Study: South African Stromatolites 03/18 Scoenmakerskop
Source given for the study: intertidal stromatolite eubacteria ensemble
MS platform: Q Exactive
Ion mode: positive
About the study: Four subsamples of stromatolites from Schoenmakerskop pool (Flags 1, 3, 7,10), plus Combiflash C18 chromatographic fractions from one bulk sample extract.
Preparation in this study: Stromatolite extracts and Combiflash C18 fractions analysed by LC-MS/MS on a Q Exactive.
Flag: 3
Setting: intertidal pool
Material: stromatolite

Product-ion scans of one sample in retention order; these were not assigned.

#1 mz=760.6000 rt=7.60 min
ions:
- [86.097, 8]
- [125.000, 5]
- [144.102, 5]
- [184.074, 100]
- [185.077, 4]
- [236.150, 24]
- [237.240, 3]
- [474.379, 6]
- [498.383, 6]
- [605.550, 4]
- [673.535, 24]
- [686.565, 5]
- [701.562, 4]
- [760.610, 56]

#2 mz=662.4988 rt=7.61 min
ions:
- [84.866, 2]
- [91.903, 3]
- [115.087, 17]
- [129.957, 2]
- [379.332, 2]
- [380.335, 5]
- [521.486, 2]
- [621.393, 27]
- [662.496, 100]

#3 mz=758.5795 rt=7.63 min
ions:
- [86.097, 13]
- [91.903, 3]
- [125.000, 5]
- [184.074, 100]
- [603.535, 4]
- [671.523, 22]
- [758.589, 19]

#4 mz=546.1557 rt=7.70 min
ions:
- [91.904, 2]
- [396.126, 2]
- [397.130, 2]
- [400.121, 3]
- [424.120, 2]
- [425.129, 4]
- [473.165, 2]
- [489.160, 6]
- [490.167, 9]
- [501.156, 4]
- [517.155, 14]
- [518.162, 20]
- [529.150, 3]
- [546.157, 100]

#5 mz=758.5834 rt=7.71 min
ions:
- [86.097, 10]
- [91.905, 3]
- [184.074, 100]
- [671.522, 16]
- [684.555, 4]
- [758.591, 12]

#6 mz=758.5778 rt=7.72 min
ions:
- [86.097, 10]
- [125.000, 5]
- [184.074, 100]
- [671.524, 15]
- [684.553, 3]

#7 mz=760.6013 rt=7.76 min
ions:
- [86.097, 10]
- [125.000, 6]
- [144.102, 5]
- [184.074, 100]
- [185.077, 4]
- [236.149, 25]
- [474.380, 8]
- [496.365, 4]
- [498.380, 5]
- [500.397, 4]
- [605.548, 3]
- [673.538, 25]
- [686.570, 6]
- [760.609, 66]

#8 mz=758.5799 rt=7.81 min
ions:
- [86.097, 10]
- [125.000, 4]
- [184.074, 100]
- [671.523, 15]

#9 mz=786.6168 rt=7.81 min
ions:
- [86.097, 10]
- [95.085, 3]
- [113.060, 4]
- [125.001, 6]
- [184.074, 100]
- [236.149, 8]
- [417.300, 4]
- [461.025, 3]
- [631.564, 3]
- [699.554, 41]
- [712.582, 6]
- [727.562, 3]
- [786.624, 43]

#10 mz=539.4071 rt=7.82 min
ions:
- [85.031, 1]
- [91.903, 2]
- [91.908, 1]
- [146.091, 1]
- [175.974, 1]
- [439.289, 1]
- [491.922, 1]
- [510.261, 1]
- [511.302, 1]
- [521.398, 13]
- [539.406, 100]

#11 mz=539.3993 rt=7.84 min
ions:
- [143.190, 1]
- [247.817, 1]
- [378.027, 1]
- [521.397, 15]
- [539.406, 100]

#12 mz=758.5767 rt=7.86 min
ions:
- [86.097, 10]
- [125.000, 4]
- [184.074, 100]
- [671.524, 17]
- [684.548, 3]

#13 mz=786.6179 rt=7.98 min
ions:
- [86.097, 11]
- [91.904, 6]
- [125.000, 6]
- [144.102, 3]
- [184.074, 100]
- [236.150, 11]
- [405.663, 3]
- [417.300, 3]
- [504.367, 4]
- [522.376, 5]
- [631.567, 5]
- [699.555, 58]
- [712.585, 11]
- [786.625, 58]

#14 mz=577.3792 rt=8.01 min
ions:
- [75.027, 10]
- [97.029, 14]
- [137.046, 100]
- [145.032, 23]
- [163.042, 36]
- [415.344, 12]

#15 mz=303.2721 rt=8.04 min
ions:
- [85.101, 40]
- [90.977, 4]
- [91.906, 4]
- [261.053, 2]
- [303.273, 100]

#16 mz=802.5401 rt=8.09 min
ions:
- [113.060, 4]
- [184.074, 13]
- [321.168, 40]
- [433.220, 5]
- [715.476, 100]
- [728.508, 7]
- [802.537, 17]

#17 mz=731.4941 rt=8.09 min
ions:
- [81.070, 2]
- [86.096, 6]
- [95.085, 3]
- [125.000, 3]
- [151.084, 10]
- [184.074, 50]
- [185.077, 5]
- [220.081, 3]
- [222.195, 3]
- [339.289, 5]
- [340.293, 4]
- [347.826, 3]
- [644.499, 4]
- [731.503, 100]

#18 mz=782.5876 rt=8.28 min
ions:
- [86.097, 9]
- [91.906, 9]
- [146.982, 13]
- [184.073, 55]
- [252.144, 7]
- [383.371, 8]
- [396.004, 5]
- [439.282, 7]
- [695.524, 100]
- [708.554, 18]
- [762.119, 6]

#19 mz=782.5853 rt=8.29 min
ions:
- [86.096, 7]
- [146.982, 10]
- [184.073, 50]
- [185.078, 7]
- [236.150, 10]
- [245.207, 6]
- [247.800, 5]
- [437.369, 5]
- [439.278, 6]
- [599.497, 7]
- [695.522, 100]
- [708.552, 19]
- [782.581, 60]

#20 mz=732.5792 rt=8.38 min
ions:
- [86.097, 12]
- [91.902, 4]
- [109.102, 4]
- [113.060, 9]
- [184.074, 75]
- [185.077, 5]
- [389.268, 5]
- [391.286, 5]
- [418.330, 3]
- [446.384, 67]
- [591.533, 11]
- [629.509, 17]
- [645.503, 100]
- [658.529, 20]

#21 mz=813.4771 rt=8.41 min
ions:
- [184.073, 13]
- [188.068, 4]
- [311.138, 8]
- [383.159, 14]
- [450.239, 4]
- [481.306, 4]
- [496.240, 6]
- [540.245, 4]
- [553.327, 5]
- [643.313, 7]
- [666.409, 3]
- [726.537, 6]
- [745.527, 11]
- [813.479, 100]

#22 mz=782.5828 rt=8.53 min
ions:
- [76.095, 4]
- [86.097, 4]
- [109.102, 4]
- [113.060, 8]
- [118.086, 5]
- [125.000, 4]
- [146.982, 5]
- [184.074, 31]
- [236.150, 5]
- [252.146, 6]
- [439.280, 7]
- [695.522, 100]
- [708.558, 20]
- [782.577, 48]

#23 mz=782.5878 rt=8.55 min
ions:
- [81.070, 4]
- [85.029, 4]
- [86.097, 9]
- [113.060, 5]
- [146.982, 8]
- [184.074, 35]
- [236.150, 7]
- [252.145, 10]
- [326.805, 4]
- [439.281, 4]
- [533.913, 4]
- [695.523, 100]
- [708.556, 17]
- [782.577, 56]

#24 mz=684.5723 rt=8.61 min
ions:
- [100.112, 1]
- [115.087, 7]
- [144.102, 11]
- [162.112, 4]
- [236.150, 47]
- [401.311, 3]
- [402.315, 4]
- [428.334, 3]
- [442.354, 12]
- [446.345, 5]
- [456.364, 3]
- [460.363, 21]
- [474.379, 7]
- [684.568, 100]

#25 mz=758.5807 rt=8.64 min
ions:
- [86.097, 11]
- [125.000, 5]
- [184.074, 100]
- [671.523, 26]
- [684.553, 4]
- [758.591, 16]

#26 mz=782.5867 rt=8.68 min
ions:
- [86.097, 11]
- [91.903, 5]
- [91.908, 4]
- [113.060, 8]
- [146.982, 13]
- [184.074, 50]
- [236.151, 7]
- [252.143, 8]
- [391.285, 6]
- [439.280, 5]
- [638.981, 4]
- [695.524, 100]
- [708.550, 16]
- [723.504, 7]

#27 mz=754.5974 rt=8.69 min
ions:
- [81.070, 4]
- [83.086, 3]
- [91.903, 3]
- [95.086, 5]
- [109.101, 5]
- [144.102, 4]
- [184.074, 3]
- [236.150, 21]
- [392.348, 4]
- [466.012, 3]
- [490.375, 4]
- [667.528, 100]
- [680.560, 34]
- [754.601, 58]

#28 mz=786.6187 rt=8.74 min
ions:
- [86.097, 9]
- [113.060, 7]
- [125.000, 5]
- [184.074, 87]
- [185.077, 4]
- [236.150, 28]
- [311.258, 5]
- [417.297, 13]
- [482.383, 5]
- [500.397, 9]
- [631.568, 6]
- [699.555, 91]
- [712.584, 18]
- [786.623, 100]

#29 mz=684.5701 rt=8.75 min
ions:
- [81.070, 3]
- [95.086, 2]
- [115.087, 5]
- [144.102, 13]
- [162.113, 3]
- [236.150, 56]
- [402.316, 5]
- [428.339, 4]
- [442.354, 11]
- [446.348, 8]
- [456.369, 6]
- [460.362, 22]
- [474.379, 14]
- [684.567, 100]

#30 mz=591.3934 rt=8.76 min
ions:
- [97.029, 26]
- [102.855, 4]
- [137.046, 100]
- [145.032, 50]
- [168.884, 3]
- [177.058, 31]
- [180.837, 4]
- [193.873, 3]
- [206.948, 3]
- [235.983, 3]
- [415.343, 12]
- [457.285, 4]
- [524.125, 4]
- [591.398, 7]

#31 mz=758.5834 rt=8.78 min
ions:
- [86.097, 12]
- [125.000, 5]
- [184.074, 100]
- [671.523, 50]
- [684.554, 10]
- [758.590, 33]

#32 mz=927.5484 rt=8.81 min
ions:
- [529.210, 7]
- [571.220, 100]
- [588.221, 4]
- [589.230, 21]
- [599.214, 4]
- [612.248, 5]
- [617.225, 5]
- [631.241, 13]
- [649.253, 16]

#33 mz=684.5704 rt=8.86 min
ions:
- [85.101, 2]
- [115.087, 5]
- [144.102, 12]
- [162.113, 5]
- [236.150, 62]
- [401.315, 3]
- [402.319, 4]
- [428.335, 6]
- [442.351, 7]
- [446.344, 8]
- [456.366, 8]
- [460.362, 15]
- [474.379, 16]
- [684.566, 100]

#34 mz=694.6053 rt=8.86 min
ions:
- [83.086, 4]
- [97.101, 4]
- [115.087, 3]
- [116.071, 5]
- [144.102, 4]
- [162.113, 5]
- [352.287, 6]
- [353.288, 6]
- [458.385, 98]
- [553.541, 10]
- [694.603, 100]

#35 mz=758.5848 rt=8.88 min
ions:
- [86.097, 12]
- [113.060, 6]
- [125.000, 6]
- [184.074, 100]
- [389.268, 5]
- [417.297, 4]
- [671.523, 82]
- [684.554, 14]
- [758.591, 45]

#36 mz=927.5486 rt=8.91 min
ions:
- [455.172, 3]
- [529.208, 10]
- [571.219, 100]
- [588.223, 7]
- [589.230, 21]
- [612.247, 6]
- [617.226, 7]
- [631.241, 13]
- [634.230, 3]
- [649.251, 27]

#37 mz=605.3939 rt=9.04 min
ions:
- [79.054, 5]
- [91.904, 13]
- [95.086, 5]
- [275.910, 6]
- [499.320, 7]
- [513.334, 12]
- [533.131, 5]
- [605.390, 100]

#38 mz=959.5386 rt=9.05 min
ions:
- [444.214, 18]
- [535.220, 5]
- [545.207, 4]
- [563.213, 19]
- [565.193, 5]
- [579.211, 9]
- [589.193, 46]
- [605.224, 4]
- [607.204, 81]
- [621.218, 23]
- [639.230, 100]
- [648.240, 6]
- [649.215, 8]
- [681.242, 32]

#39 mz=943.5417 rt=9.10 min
ions:
- [499.197, 6]
- [542.183, 5]
- [574.207, 12]
- [615.210, 36]
- [632.249, 16]
- [633.217, 5]
- [647.236, 100]
- [665.246, 18]

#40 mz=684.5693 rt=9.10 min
ions:
- [85.101, 3]
- [91.903, 2]
- [115.087, 3]
- [144.102, 14]
- [162.113, 6]
- [236.150, 71]
- [428.336, 9]
- [442.351, 6]
- [446.346, 16]
- [456.369, 8]
- [460.356, 8]
- [474.379, 22]
- [684.564, 100]

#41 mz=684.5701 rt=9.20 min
ions:
- [85.101, 4]
- [91.903, 3]
- [144.102, 14]
- [162.113, 5]
- [236.150, 77]
- [402.319, 3]
- [428.336, 10]
- [442.352, 5]
- [446.346, 16]
- [456.370, 13]
- [459.388, 4]
- [460.365, 6]
- [474.379, 27]
- [684.562, 100]

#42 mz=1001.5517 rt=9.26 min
ions:
- [97.029, 8]
- [527.163, 6]
- [559.184, 50]
- [569.162, 36]
- [587.178, 19]
- [597.200, 7]
- [601.195, 96]
- [618.198, 16]
- [619.203, 13]
- [655.204, 15]
- [659.197, 19]
- [673.215, 100]
- [691.227, 76]
- [723.254, 42]

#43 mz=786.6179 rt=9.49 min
ions:
- [85.029, 3]
- [86.097, 10]
- [113.060, 5]
- [125.000, 5]
- [184.074, 100]
- [236.149, 11]
- [417.296, 9]
- [502.413, 4]
- [631.564, 8]
- [699.554, 95]
- [712.586, 19]
- [786.623, 80]

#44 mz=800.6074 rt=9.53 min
ions:
- [86.097, 10]
- [125.000, 6]
- [140.068, 16]
- [184.074, 100]
- [415.283, 4]
- [679.529, 22]
- [713.541, 6]
- [800.602, 14]

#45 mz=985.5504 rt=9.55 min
ions:
- [91.904, 3]
- [315.773, 3]
- [528.168, 5]
- [543.190, 14]
- [570.173, 20]
- [571.184, 32]
- [587.181, 3]
- [602.201, 73]
- [615.210, 21]
- [632.208, 10]
- [633.220, 10]
- [643.204, 42]
- [675.232, 100]
- [707.255, 10]

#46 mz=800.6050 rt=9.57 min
ions:
- [86.097, 12]
- [125.000, 4]
- [140.068, 22]
- [184.074, 100]
- [415.283, 5]
- [417.298, 4]
- [679.528, 33]
- [713.537, 7]
- [738.600, 5]
- [800.606, 20]

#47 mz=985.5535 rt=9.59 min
ions:
- [237.011, 3]
- [409.026, 4]
- [543.189, 17]
- [570.175, 19]
- [571.183, 42]
- [587.179, 6]
- [602.202, 81]
- [615.209, 20]
- [620.211, 4]
- [632.211, 11]
- [633.221, 13]
- [643.205, 41]
- [675.231, 100]
- [707.261, 9]

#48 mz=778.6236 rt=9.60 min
ions:
- [81.070, 3]
- [95.086, 3]
- [100.076, 4]
- [118.086, 21]
- [160.098, 3]
- [184.074, 3]
- [236.149, 6]
- [252.145, 70]
- [452.373, 4]
- [496.362, 16]
- [498.380, 9]
- [514.374, 34]
- [516.391, 12]
- [778.620, 100]

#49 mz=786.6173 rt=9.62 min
ions:
- [86.097, 10]
- [95.086, 5]
- [125.000, 6]
- [179.143, 5]
- [184.074, 100]
- [236.150, 8]
- [277.217, 3]
- [313.275, 9]
- [417.297, 7]
- [589.483, 11]
- [631.568, 4]
- [699.553, 66]
- [712.585, 11]
- [786.621, 55]

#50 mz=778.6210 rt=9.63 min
ions:
- [95.085, 3]
- [100.076, 5]
- [118.086, 24]
- [160.097, 3]
- [216.124, 4]
- [236.149, 6]
- [252.144, 79]
- [452.372, 5]
- [454.388, 4]
- [496.362, 19]
- [498.380, 11]
- [514.374, 40]
- [516.389, 13]
- [778.620, 100]

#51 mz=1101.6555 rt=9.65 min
ions:
- [85.028, 9]
- [91.903, 8]
- [97.029, 6]
- [168.870, 5]
- [243.084, 5]
- [347.095, 10]
- [497.304, 6]
- [509.147, 11]
- [521.310, 5]
- [659.360, 12]
- [821.416, 25]
- [845.415, 16]
- [895.551, 5]
- [1101.656, 100]

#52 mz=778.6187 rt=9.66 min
ions:
- [81.070, 3]
- [95.086, 3]
- [100.076, 3]
- [118.086, 22]
- [216.123, 4]
- [236.149, 5]
- [252.144, 74]
- [452.373, 5]
- [454.390, 3]
- [496.363, 21]
- [498.379, 12]
- [514.374, 39]
- [516.389, 14]
- [778.619, 100]

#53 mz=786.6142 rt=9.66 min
ions:
- [86.097, 11]
- [113.060, 3]
- [125.000, 4]
- [184.073, 100]
- [236.150, 7]
- [417.297, 9]
- [631.567, 4]
- [699.554, 65]
- [712.583, 13]
- [786.620, 50]

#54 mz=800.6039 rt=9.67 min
ions:
- [86.097, 10]
- [125.000, 5]
- [140.068, 42]
- [184.073, 100]
- [377.307, 3]
- [415.281, 13]
- [417.300, 7]
- [679.528, 60]
- [683.524, 4]
- [713.535, 15]
- [738.607, 5]
- [800.602, 31]

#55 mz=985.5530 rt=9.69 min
ions:
- [543.187, 13]
- [570.174, 20]
- [571.182, 40]
- [587.172, 5]
- [602.201, 82]
- [615.208, 19]
- [620.211, 3]
- [632.213, 13]
- [633.218, 11]
- [643.204, 42]
- [675.231, 100]
- [707.257, 8]

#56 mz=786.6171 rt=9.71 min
ions:
- [86.097, 10]
- [113.060, 5]
- [125.000, 6]
- [184.073, 100]
- [236.150, 9]
- [417.296, 7]
- [589.487, 3]
- [699.553, 55]
- [712.585, 10]
- [786.622, 46]

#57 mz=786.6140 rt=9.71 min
ions:
- [86.097, 11]
- [113.060, 5]
- [125.000, 4]
- [184.073, 100]
- [236.150, 7]
- [313.273, 6]
- [417.298, 6]
- [502.414, 3]
- [631.567, 3]
- [699.554, 54]
- [712.585, 13]
- [786.622, 46]

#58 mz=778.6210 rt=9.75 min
ions:
- [81.070, 3]
- [95.086, 3]
- [100.076, 5]
- [118.086, 25]
- [216.124, 4]
- [236.150, 4]
- [252.144, 75]
- [452.374, 4]
- [496.363, 21]
- [498.380, 11]
- [514.374, 40]
- [516.390, 11]
- [710.553, 4]
- [778.620, 100]

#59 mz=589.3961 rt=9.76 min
ions:
- [81.070, 1]
- [124.006, 2]
- [174.103, 2]
- [334.241, 2]
- [335.243, 2]
- [352.252, 2]
- [353.254, 2]
- [401.199, 1]
- [421.208, 1]
- [464.412, 1]
- [483.324, 18]
- [497.340, 10]
- [572.098, 1]
- [589.399, 100]

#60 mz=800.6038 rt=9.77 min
ions:
- [86.097, 10]
- [125.000, 4]
- [140.068, 66]
- [184.073, 100]
- [377.306, 6]
- [415.282, 17]
- [417.298, 8]
- [679.528, 89]
- [683.522, 6]
- [697.539, 3]
- [713.535, 17]
- [738.600, 8]
- [800.601, 47]

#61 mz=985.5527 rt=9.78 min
ions:
- [543.186, 12]
- [570.174, 20]
- [571.183, 38]
- [587.175, 7]
- [602.201, 89]
- [615.210, 18]
- [632.210, 11]
- [633.220, 12]
- [643.205, 43]
- [675.231, 100]
- [707.255, 8]

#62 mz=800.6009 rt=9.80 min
ions:
- [86.097, 8]
- [125.000, 6]
- [140.068, 67]
- [184.074, 100]
- [377.305, 5]
- [415.283, 17]
- [417.298, 8]
- [679.528, 100]
- [683.523, 9]
- [697.537, 4]
- [713.533, 21]
- [738.601, 9]
- [800.602, 50]

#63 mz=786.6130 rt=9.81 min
ions:
- [86.097, 10]
- [91.905, 3]
- [125.000, 5]
- [184.074, 100]
- [236.150, 8]
- [417.299, 6]
- [631.565, 3]
- [699.553, 50]
- [712.585, 12]
- [786.621, 47]

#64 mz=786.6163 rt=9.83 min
ions:
- [86.097, 12]
- [113.060, 4]
- [125.000, 6]
- [184.074, 100]
- [197.081, 4]
- [236.150, 7]
- [417.297, 5]
- [699.554, 50]
- [712.589, 10]
- [786.621, 47]

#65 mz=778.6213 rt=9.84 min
ions:
- [81.070, 3]
- [95.086, 3]
- [100.076, 4]
- [118.086, 24]
- [216.123, 3]
- [236.149, 2]
- [252.144, 68]
- [452.375, 5]
- [454.389, 3]
- [496.363, 18]
- [498.380, 10]
- [514.374, 36]
- [516.391, 13]
- [778.620, 100]

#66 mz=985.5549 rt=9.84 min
ions:
- [543.187, 18]
- [570.176, 18]
- [571.183, 43]
- [587.179, 6]
- [602.201, 89]
- [615.209, 16]
- [617.189, 4]
- [632.208, 9]
- [633.218, 10]
- [643.205, 44]
- [675.231, 100]
- [707.256, 11]

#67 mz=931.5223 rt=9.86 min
ions:
- [297.160, 7]
- [298.168, 4]
- [529.247, 22]
- [544.229, 6]
- [557.240, 13]
- [565.249, 3]
- [585.233, 13]
- [589.267, 8]
- [601.229, 3]
- [617.261, 100]
- [653.259, 4]
- [889.510, 14]

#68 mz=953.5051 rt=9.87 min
ions:
- [91.907, 10]
- [487.319, 12]
- [488.320, 11]
- [523.230, 9]
- [545.216, 100]
- [563.230, 12]
- [567.228, 9]
- [587.229, 11]
- [599.254, 15]
- [605.239, 19]
- [649.226, 76]
- [675.250, 9]
- [681.251, 35]
- [953.504, 41]

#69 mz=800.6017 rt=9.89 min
ions:
- [86.097, 9]
- [125.000, 4]
- [140.068, 66]
- [184.074, 88]
- [377.306, 6]
- [415.281, 18]
- [417.297, 10]
- [679.528, 100]
- [683.520, 9]
- [697.536, 4]
- [713.533, 25]
- [738.601, 11]
- [800.604, 54]

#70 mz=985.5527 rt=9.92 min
ions:
- [543.189, 23]
- [560.184, 6]
- [570.175, 24]
- [571.183, 49]
- [587.178, 5]
- [600.191, 5]
- [601.225, 4]
- [602.202, 99]
- [615.207, 19]
- [632.214, 15]
- [633.222, 13]
- [643.207, 61]
- [675.231, 100]
- [707.251, 19]

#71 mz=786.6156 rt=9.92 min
ions:
- [86.096, 11]
- [125.000, 6]
- [184.074, 100]
- [236.150, 5]
- [313.274, 8]
- [417.297, 4]
- [699.553, 43]
- [712.577, 7]
- [786.622, 34]

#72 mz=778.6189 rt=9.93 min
ions:
- [95.086, 3]
- [100.076, 4]
- [118.086, 22]
- [160.097, 3]
- [216.123, 4]
- [236.149, 4]
- [252.145, 69]
- [452.375, 5]
- [454.389, 3]
- [496.364, 18]
- [498.379, 11]
- [514.374, 39]
- [516.389, 13]
- [778.620, 100]

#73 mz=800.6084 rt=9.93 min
ions:
- [86.097, 10]
- [125.000, 6]
- [140.068, 49]
- [184.074, 100]
- [377.305, 4]
- [415.281, 14]
- [417.299, 5]
- [521.300, 5]
- [679.528, 70]
- [683.524, 7]
- [697.547, 4]
- [713.536, 18]
- [738.602, 7]
- [800.614, 22]

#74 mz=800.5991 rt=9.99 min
ions:
- [86.097, 7]
- [125.000, 4]
- [140.068, 71]
- [184.074, 88]
- [377.304, 5]
- [415.281, 21]
- [417.300, 12]
- [679.528, 100]
- [683.525, 11]
- [697.539, 4]
- [713.534, 21]
- [738.608, 10]
- [800.604, 53]

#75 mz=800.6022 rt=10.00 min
ions:
- [86.097, 7]
- [109.101, 3]
- [140.068, 72]
- [184.074, 87]
- [377.305, 7]
- [399.288, 4]
- [415.283, 20]
- [417.298, 11]
- [651.531, 3]
- [679.528, 100]
- [683.519, 12]
- [713.535, 23]
- [738.600, 11]
- [800.604, 56]

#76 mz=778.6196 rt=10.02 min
ions:
- [81.070, 2]
- [95.086, 2]
- [100.076, 3]
- [118.086, 19]
- [160.097, 3]
- [216.123, 3]
- [236.149, 3]
- [252.144, 65]
- [452.375, 4]
- [496.363, 19]
- [498.380, 10]
- [514.374, 38]
- [516.389, 11]
- [778.619, 100]

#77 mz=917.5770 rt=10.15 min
ions:
- [501.228, 18]
- [503.244, 9]
- [529.225, 8]
- [531.241, 15]
- [546.227, 13]
- [547.234, 94]
- [575.230, 28]
- [579.260, 58]
- [606.248, 54]
- [607.254, 100]
- [638.271, 10]
- [639.283, 65]
- [885.550, 39]
- [917.575, 23]

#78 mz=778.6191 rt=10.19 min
ions:
- [81.070, 3]
- [100.076, 5]
- [118.086, 20]
- [216.123, 3]
- [236.149, 7]
- [252.144, 68]
- [452.374, 4]
- [496.362, 19]
- [498.377, 11]
- [500.394, 3]
- [514.374, 35]
- [516.389, 12]
- [760.610, 3]
- [778.620, 100]

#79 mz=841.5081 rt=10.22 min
ions:
- [91.905, 4]
- [313.274, 4]
- [353.267, 5]
- [377.267, 15]
- [495.296, 8]
- [519.292, 7]
- [603.280, 4]
- [615.496, 100]
- [773.384, 3]
- [773.517, 41]
- [841.511, 9]

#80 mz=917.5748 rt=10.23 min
ions:
- [459.218, 6]
- [501.228, 11]
- [519.241, 7]
- [531.240, 13]
- [547.235, 72]
- [575.227, 19]
- [579.258, 29]
- [605.278, 6]
- [606.246, 39]
- [607.256, 100]
- [621.276, 7]
- [639.280, 31]
- [885.551, 16]
- [917.568, 9]

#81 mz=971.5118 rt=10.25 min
ions:
- [88.977, 5]
- [255.113, 9]
- [297.124, 45]
- [305.089, 18]
- [307.105, 9]
- [320.112, 24]
- [364.063, 6]
- [587.187, 8]
- [617.201, 51]
- [661.191, 100]
- [675.438, 6]
- [679.201, 33]
- [693.217, 66]
- [971.515, 19]

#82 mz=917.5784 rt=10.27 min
ions:
- [91.906, 6]
- [501.229, 9]
- [519.237, 8]
- [531.241, 12]
- [545.253, 7]
- [547.234, 78]
- [575.229, 21]
- [579.263, 23]
- [605.277, 7]
- [606.246, 24]
- [607.158, 5]
- [607.256, 100]
- [639.282, 24]
- [885.548, 16]

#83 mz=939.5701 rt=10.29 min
ions:
- [347.098, 3]
- [405.136, 5]
- [510.204, 4]
- [553.221, 100]
- [629.238, 21]
- [657.345, 14]
- [661.263, 31]
- [685.374, 5]

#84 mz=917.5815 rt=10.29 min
ions:
- [489.228, 4]
- [501.228, 10]
- [519.241, 7]
- [531.239, 10]
- [533.219, 5]
- [545.253, 6]
- [547.234, 62]
- [575.229, 19]
- [579.261, 25]
- [606.247, 19]
- [607.256, 100]
- [638.276, 4]
- [639.282, 21]
- [885.559, 11]

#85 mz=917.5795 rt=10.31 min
ions:
- [489.228, 6]
- [501.231, 12]
- [519.239, 8]
- [531.239, 13]
- [545.251, 5]
- [547.234, 65]
- [575.229, 18]
- [579.260, 25]
- [605.277, 5]
- [606.248, 13]
- [607.256, 100]
- [638.278, 4]
- [639.282, 20]
- [885.561, 12]

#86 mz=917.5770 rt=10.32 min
ions:
- [140.068, 6]
- [501.229, 14]
- [519.240, 8]
- [531.241, 12]
- [545.251, 6]
- [547.234, 64]
- [575.229, 19]
- [579.262, 23]
- [605.278, 6]
- [606.246, 16]
- [607.256, 100]
- [639.285, 22]
- [885.551, 10]
- [917.589, 11]

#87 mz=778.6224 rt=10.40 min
ions:
- [81.070, 3]
- [91.903, 5]
- [118.086, 23]
- [216.123, 4]
- [236.150, 17]
- [252.144, 65]
- [452.375, 4]
- [454.394, 3]
- [482.382, 3]
- [496.359, 15]
- [498.379, 9]
- [514.373, 36]
- [516.391, 14]
- [778.620, 100]

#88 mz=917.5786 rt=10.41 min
ions:
- [501.230, 14]
- [503.241, 5]
- [519.239, 8]
- [531.239, 13]
- [545.255, 10]
- [547.234, 59]
- [575.236, 17]
- [579.259, 24]
- [605.274, 9]
- [606.246, 12]
- [607.256, 100]
- [639.283, 21]
- [885.559, 8]
- [917.588, 23]

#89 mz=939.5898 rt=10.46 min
ions:
- [405.137, 5]
- [497.185, 6]
- [524.173, 5]
- [553.221, 35]
- [556.196, 24]
- [569.208, 5]
- [597.202, 6]
- [629.227, 57]
- [657.350, 7]
- [659.361, 10]
- [661.259, 32]
- [683.364, 8]
- [871.574, 5]
- [939.600, 100]

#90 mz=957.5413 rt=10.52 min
ions:
- [502.202, 5]
- [523.236, 10]
- [527.205, 8]
- [530.195, 5]
- [545.216, 100]
- [563.227, 15]
- [567.226, 8]
- [589.205, 5]
- [599.249, 14]
- [605.235, 14]
- [647.218, 4]
- [649.228, 65]
- [681.252, 32]
- [957.537, 47]

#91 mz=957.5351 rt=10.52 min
ions:
- [502.199, 7]
- [523.236, 12]
- [527.206, 6]
- [530.191, 5]
- [545.216, 100]
- [563.225, 13]
- [567.224, 10]
- [577.243, 6]
- [587.228, 8]
- [599.250, 14]
- [605.238, 19]
- [649.228, 77]
- [681.253, 40]
- [957.536, 59]
